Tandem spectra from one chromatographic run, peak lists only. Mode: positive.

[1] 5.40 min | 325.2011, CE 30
m/z | 228.0393 | 196.3596 | 184.2971 | 82.3894 | 61.6766
Int. | 100 | 82 | 85 | 73 | 88

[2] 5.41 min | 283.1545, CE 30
m/z | 137.9884 | 103.5284 | 76.3225
Int. | 81 | 79 | 100

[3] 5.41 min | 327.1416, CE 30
m/z | 151.0086 | 81.4443 | 57.1927
Int. | 78 | 85 | 100

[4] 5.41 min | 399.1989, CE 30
m/z | 212.1827 | 175.4908 | 74.8101 | 68.1952
Int. | 100 | 85 | 75 | 91

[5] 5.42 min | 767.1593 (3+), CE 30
m/z | 767.1600 | 695.7874 | 485.2867 | 476.3154 | 325.7227 | 285.1812 | 216.1228 | 202.1076 | 184.1693 | 184.0733
Int. | 100 | 11 | 12 | 14 | 12 | 12 | 39 | 20 | 19 | 22

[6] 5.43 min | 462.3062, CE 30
m/z | 299.0122 | 115.0741 | 102.1279 | 99.0437 | 88.1120 | 82.0700 | 55.9408
Int. | 46 | 45 | 72 | 53 | 100 | 42 | 38

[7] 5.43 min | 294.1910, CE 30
m/z | 158.0247 | 154.5219 | 122.6875 | 97.8848 | 65.0791 | 57.2089 | 52.3850
Int. | 90 | 97 | 100 | 86 | 87 | 94 | 98

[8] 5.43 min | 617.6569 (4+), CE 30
m/z | 2230.1550 | 1686.8719 | 868.5609 | 617.6518 | 601.0605 | 585.3636 | 507.0023 | 506.6689 | 476.3195 | 334.7280
Int. | 27 | 25 | 25 | 100 | 25 | 24 | 48 | 46 | 27 | 41

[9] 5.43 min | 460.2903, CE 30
m/z | 202.1084 | 143.0944 | 127.9540 | 123.1169 | 119.0857 | 102.1276 | 94.0927 | 88.1121
Int. | 69 | 79 | 38 | 68 | 83 | 56 | 30 | 100

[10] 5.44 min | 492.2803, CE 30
m/z | 102.1277 | 97.0654 | 88.1119 | 74.0965
Int. | 100 | 10 | 9 | 9

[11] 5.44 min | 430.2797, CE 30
m/z | 178.8960 | 156.5125 | 88.1121 | 68.2883 | 51.9876
Int. | 22 | 25 | 100 | 24 | 22

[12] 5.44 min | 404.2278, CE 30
m/z | 317.1770 | 171.0157 | 157.0864 | 115.0759 | 88.1119 | 83.8865 | 74.0129 | 66.0729
Int. | 29 | 28 | 31 | 32 | 100 | 30 | 27 | 25

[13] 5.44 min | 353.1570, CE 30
m/z | 353.1558 | 303.9735 | 127.5340 | 100.2152 | 51.7774
Int. | 100 | 58 | 54 | 57 | 49

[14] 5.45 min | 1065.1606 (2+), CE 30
m/z | 1833.1382 | 1065.1722 | 581.3812 | 499.3007 | 485.2855 | 298.2015 | 285.1816 | 216.1228 | 202.1073 | 166.1590
Int. | 15 | 57 | 15 | 21 | 15 | 27 | 23 | 100 | 22 | 18

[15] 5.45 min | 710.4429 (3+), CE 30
m/z | 982.5815 | 917.0658 | 710.4455 | 639.4034 | 639.0693 | 533.3317 | 485.2869 | 285.1821 | 216.1230 | 202.1070
Int. | 19 | 20 | 58 | 17 | 18 | 20 | 17 | 17 | 100 | 30

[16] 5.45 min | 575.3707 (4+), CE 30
m/z | 585.3769 | 575.3751 | 522.0934 | 391.7439 | 334.7304 | 285.1836 | 284.6851 | 216.1240 | 202.1082 | 184.1342
Int. | 25 | 100 | 39 | 20 | 24 | 22 | 36 | 22 | 25 | 24

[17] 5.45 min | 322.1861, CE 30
m/z | 245.5261 | 176.3133 | 98.7169 | 92.1936 | 53.4394
Int. | 97 | 82 | 89 | 100 | 81

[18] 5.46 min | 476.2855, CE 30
m/z | 459.4094 | 417.8782 | 125.8468 | 102.1279 | 88.1123 | 66.0959 | 59.0605
Int. | 48 | 44 | 50 | 64 | 100 | 53 | 80

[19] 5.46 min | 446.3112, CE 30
m/z | 197.0805 | 111.0810 | 102.1279 | 88.1120
Int. | 27 | 29 | 36 | 100

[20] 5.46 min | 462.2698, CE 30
m/z | 417.8275 | 192.9430 | 191.1371 | 155.0132 | 102.1269 | 88.1120 | 53.9783
Int. | 43 | 38 | 35 | 44 | 58 | 100 | 39

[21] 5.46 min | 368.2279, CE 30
m/z | 247.0101 | 178.3850 | 133.3431 | 60.7130
Int. | 88 | 100 | 97 | 92

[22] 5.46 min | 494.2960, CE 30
m/z | 435.4141 | 417.6237 | 235.3725 | 214.0140 | 102.1273 | 74.8319
Int. | 89 | 99 | 81 | 100 | 99 | 80

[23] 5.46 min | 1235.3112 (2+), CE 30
m/z | 1351.2776 | 1301.9218 | 1235.3046 | 1043.1873 | 801.0345 | 475.3063 | 446.0289 | 433.0037 | 385.2675 | 184.1700
Int. | 11 | 10 | 100 | 13 | 12 | 10 | 11 | 12 | 13 | 42

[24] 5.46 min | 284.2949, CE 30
m/z | 284.2944 | 235.8986 | 122.7199 | 61.1527
Int. | 100 | 14 | 13 | 16

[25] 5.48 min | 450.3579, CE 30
m/z | 99.0444 | 88.1121 | 71.0560 | 60.0808 | 59.0605
Int. | 52 | 96 | 26 | 100 | 86

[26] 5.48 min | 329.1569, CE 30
m/z | 329.1578 | 255.1189 | 197.0777 | 183.0635 | 97.0645
Int. | 100 | 92 | 66 | 74 | 89

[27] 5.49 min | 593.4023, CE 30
m/z | 593.4029 | 458.5367 | 422.2399 | 370.7957 | 246.0115 | 228.0356 | 184.0742 | 65.9338
Int. | 100 | 2 | 2 | 3 | 3 | 2 | 4 | 6

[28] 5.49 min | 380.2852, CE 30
m/z | 380.2859 | 116.3516 | 97.0648 | 93.3587 | 70.4511 | 67.1653 | 59.0605
Int. | 100 | 16 | 16 | 16 | 16 | 17 | 15

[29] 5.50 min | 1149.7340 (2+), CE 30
m/z | 1149.7452 | 1043.1859 | 709.4676 | 499.2994 | 298.2016 | 285.1799 | 216.1232 | 202.1077 | 184.1690 | 166.1592
Int. | 100 | 13 | 12 | 15 | 28 | 35 | 27 | 21 | 51 | 21

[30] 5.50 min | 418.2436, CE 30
m/z | 292.8316 | 111.0455 | 105.8976 | 99.0439 | 88.1119
Int. | 60 | 50 | 50 | 95 | 100

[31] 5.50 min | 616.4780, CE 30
m/z | 455.8693 | 88.1126 | 73.4091
Int. | 72 | 100 | 85

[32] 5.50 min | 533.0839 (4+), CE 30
m/z | 633.3854 | 479.7999 | 450.6162 | 426.2729 | 391.7487 | 378.9108 | 285.1840 | 284.6840 | 216.1246 | 202.1066
Int. | 68 | 92 | 91 | 70 | 78 | 100 | 80 | 86 | 88 | 88

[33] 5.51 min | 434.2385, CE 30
m/z | 149.0245 | 88.1119 | 74.0964 | 51.0792
Int. | 37 | 100 | 43 | 28

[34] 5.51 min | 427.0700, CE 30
m/z | 339.2038 | 109.1007 | 88.1120 | 59.0605 | 58.0264
Int. | 47 | 42 | 100 | 55 | 42

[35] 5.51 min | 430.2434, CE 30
m/z | 294.1812 | 195.1255 | 102.1277 | 91.0386 | 88.1121 | 88.1056
Int. | 40 | 40 | 40 | 33 | 100 | 36

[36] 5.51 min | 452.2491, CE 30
m/z | 188.8600 | 182.7813 | 133.0862 | 118.9525 | 103.0154 | 97.0645
Int. | 88 | 79 | 83 | 82 | 100 | 79

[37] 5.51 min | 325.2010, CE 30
m/z | 307.1169 | 204.0912 | 53.9580
Int. | 100 | 98 | 84

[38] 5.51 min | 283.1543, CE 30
m/z | 283.1533 | 102.4826 | 91.7488 | 83.8983 | 81.2178
Int. | 100 | 72 | 70 | 63 | 80

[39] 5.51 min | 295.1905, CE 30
m/z | 122.1560 | 88.0823 | 82.8837
Int. | 100 | 98 | 88

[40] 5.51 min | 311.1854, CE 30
m/z | 213.8368 | 178.5239 | 137.0132 | 75.3607 | 55.1109
Int. | 97 | 99 | 94 | 89 | 100

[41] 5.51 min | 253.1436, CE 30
m/z | 253.1428 | 213.9498 | 195.0648 | 113.0600 | 99.9107
Int. | 100 | 45 | 53 | 48 | 43

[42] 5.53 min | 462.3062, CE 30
m/z | 223.8923 | 102.1276 | 88.1119 | 59.0603
Int. | 37 | 55 | 100 | 43

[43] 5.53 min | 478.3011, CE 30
m/z | 88.1119
Int. | 100

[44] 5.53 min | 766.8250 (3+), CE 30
m/z | 766.8302 | 574.3682 | 356.2789 | 285.1788 | 284.1866 | 281.4692 | 214.2176 | 202.1075 | 184.1706 | 184.0732
Int. | 54 | 22 | 20 | 25 | 22 | 20 | 20 | 22 | 30 | 100

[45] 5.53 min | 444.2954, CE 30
m/z | 133.0771 | 123.0797 | 102.1279 | 88.1120
Int. | 37 | 38 | 75 | 100

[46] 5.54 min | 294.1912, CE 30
m/z | 218.0238 | 135.8380 | 83.0942 | 61.9907
Int. | 93 | 100 | 97 | 89

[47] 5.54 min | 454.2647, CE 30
m/z | 259.0844 | 68.4898 | 53.3877 | 50.7712
Int. | 100 | 94 | 96 | 89

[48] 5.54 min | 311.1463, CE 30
m/z | 311.1486 | 292.6227 | 95.4209 | 83.0850 | 59.3392
Int. | 100 | 72 | 84 | 76 | 77

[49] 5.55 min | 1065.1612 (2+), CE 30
m/z | 1065.1708 | 958.6097 | 568.3591 | 499.2993 | 485.2904 | 298.2014 | 285.1817 | 216.1239 | 202.1082 | 166.1588
Int. | 100 | 28 | 21 | 21 | 21 | 46 | 31 | 59 | 32 | 28

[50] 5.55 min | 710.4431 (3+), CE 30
m/z | 710.4407 | 639.7379 | 639.0684 | 533.3338 | 325.7224 | 285.1824 | 284.6854 | 216.1228 | 202.1073 | 184.0740
Int. | 100 | 32 | 37 | 36 | 26 | 32 | 36 | 58 | 25 | 40

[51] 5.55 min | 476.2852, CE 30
m/z | 358.4525 | 99.0445 | 88.1119 | 76.6973 | 73.0724 | 53.1738
Int. | 54 | 80 | 100 | 49 | 46 | 55

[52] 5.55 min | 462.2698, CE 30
m/z | 123.0811 | 113.0595 | 99.0438 | 88.1118 | 59.0605
Int. | 38 | 41 | 52 | 100 | 50

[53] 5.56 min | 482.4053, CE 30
m/z | 283.1755 | 177.1116 | 133.0859 | 90.0810 | 89.0597
Int. | 81 | 29 | 93 | 32 | 100

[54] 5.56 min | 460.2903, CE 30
m/z | 285.2951 | 255.2428 | 235.1166 | 229.9364 | 119.0853 | 88.1120 | 66.0082 | 59.0603
Int. | 31 | 33 | 28 | 30 | 68 | 100 | 28 | 32

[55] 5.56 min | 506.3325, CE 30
m/z | 455.0789 | 97.0645 | 88.1119 | 70.0403 | 68.8862 | 60.9722
Int. | 32 | 59 | 100 | 34 | 30 | 32

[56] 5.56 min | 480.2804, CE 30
m/z | 427.1203 | 338.2725 | 278.8223 | 236.2504 | 149.9428 | 142.8644 | 93.9151 | 88.1119 | 54.0766
Int. | 25 | 23 | 29 | 22 | 22 | 23 | 22 | 100 | 20

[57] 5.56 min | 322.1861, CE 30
m/z | 158.8846 | 139.6416 | 96.5701 | 66.6614
Int. | 80 | 79 | 100 | 76

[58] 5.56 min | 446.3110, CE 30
m/z | 286.8498 | 102.1277 | 88.1122 | 59.0603
Int. | 23 | 28 | 100 | 26

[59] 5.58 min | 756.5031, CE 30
m/z | 558.3047 | 226.1300 | 217.1451 | 184.0732 | 133.0650 | 129.0550 | 119.0854 | 96.9149
Int. | 6 | 6 | 7 | 49 | 16 | 8 | 100 | 8

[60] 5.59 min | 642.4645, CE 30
m/z | 642.4652 | 542.3755 | 502.3443 | 446.2796 | 409.4957 | 184.0735 | 88.1121
Int. | 100 | 50 | 27 | 4 | 2 | 3 | 3

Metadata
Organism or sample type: Caenorhabditis elegans
Mass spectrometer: Thermo Orbitrap ID-X Tribrid
Study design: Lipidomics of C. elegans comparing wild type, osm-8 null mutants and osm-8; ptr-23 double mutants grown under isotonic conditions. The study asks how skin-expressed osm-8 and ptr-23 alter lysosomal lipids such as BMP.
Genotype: osm-8(dr170) mutant
Medium: NGM plates with OP50, 51 mM NaCl
Material: whole worms (day 1 adults)
Time: day 1 adult
Method: positive mode lipidomics, C18
Title: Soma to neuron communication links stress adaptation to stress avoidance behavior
